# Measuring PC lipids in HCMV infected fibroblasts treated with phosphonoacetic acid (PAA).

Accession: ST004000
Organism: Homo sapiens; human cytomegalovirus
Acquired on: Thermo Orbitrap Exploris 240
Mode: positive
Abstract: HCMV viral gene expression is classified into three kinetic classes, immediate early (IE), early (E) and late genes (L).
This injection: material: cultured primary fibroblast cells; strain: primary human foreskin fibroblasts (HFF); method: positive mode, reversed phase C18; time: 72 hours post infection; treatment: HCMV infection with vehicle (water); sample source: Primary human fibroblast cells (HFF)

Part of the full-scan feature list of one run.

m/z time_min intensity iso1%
962.9109 13.78 1.0e6 70
988.9264 13.85 1.4e6 83
369.3516 14.11 8.6e6 32
780.7591 14.11 7.7e6 60
822.8061 14.11 3.9e6 64
864.8530 14.11 3.0e6 59
836.8216 14.11 2.1e6 58
785.7145 14.11 2.1e6 67
850.8373 14.11 1.6e6 68
990.9421 14.15 9.6e5 70
824.8217 14.47 1.0e6 62
866.8684 14.47 9.7e5 57
369.3516 14.49 4.3e6 27
808.7904 14.51 1.8e6 61
850.8375 14.51 9.8e5 64
369.3516 14.89 8.8e5 26
256.1842 19.89 2.8e6 -
209.2012 20.19 1.8e6 -
296.2154 20.37 1.1e6 -
564.3588 21.86 8.7e5 26
413.2662 22.03 6.0e6 25
429.2401 22.09 2.0e6 28
513.8424 23.42 9.6e5 16
513.8423 23.94 9.9e5 18
513.8424 24.38 1.8e6 15
485.8111 24.38 9.2e5 13
513.8425 25.61 9.3e5 15
513.8424 25.90 2.9e6 15
485.8112 25.90 1.7e6 12
453.7847 25.90 9.6e5 11
467.8369 25.90 9.3e5 12
576.4174 26.79 8.9e5 -
256.2634 27.05 2.2e7 17
284.2947 27.27 1.8e7 21
339.3451 27.34 1.3e6 -
338.3417 27.38 6.1e6 -
506.3838 27.42 1.6e6 -
466.3798 27.43 1.9e6 -
414.2695 27.46 7.3e6 13
798.5876 27.48 7.1e6 60
261.1484 27.48 1.0e6 26
391.2842 27.50 1.8e8 26
803.5430 27.50 3.0e7 49
279.1590 27.50 9.5e6 17
429.2401 27.50 8.4e6 23
819.5168 27.50 2.8e6 55
492.4045 27.51 6.4e7 32
478.3889 27.51 5.3e7 31
450.3576 27.51 4.0e7 29
464.3732 27.51 2.8e7 30
413.2661 27.51 2.6e7 -
435.3216 27.51 3.2e6 45
256.1842 27.51 1.4e6 -
371.3155 27.54 2.4e6 18
209.2012 27.59 9.3e5 -
576.4174 27.61 1.3e6 39
590.4331 27.62 1.7e6 44
489.3127 27.62 1.3e6 -
366.3730 27.72 4.1e6 26
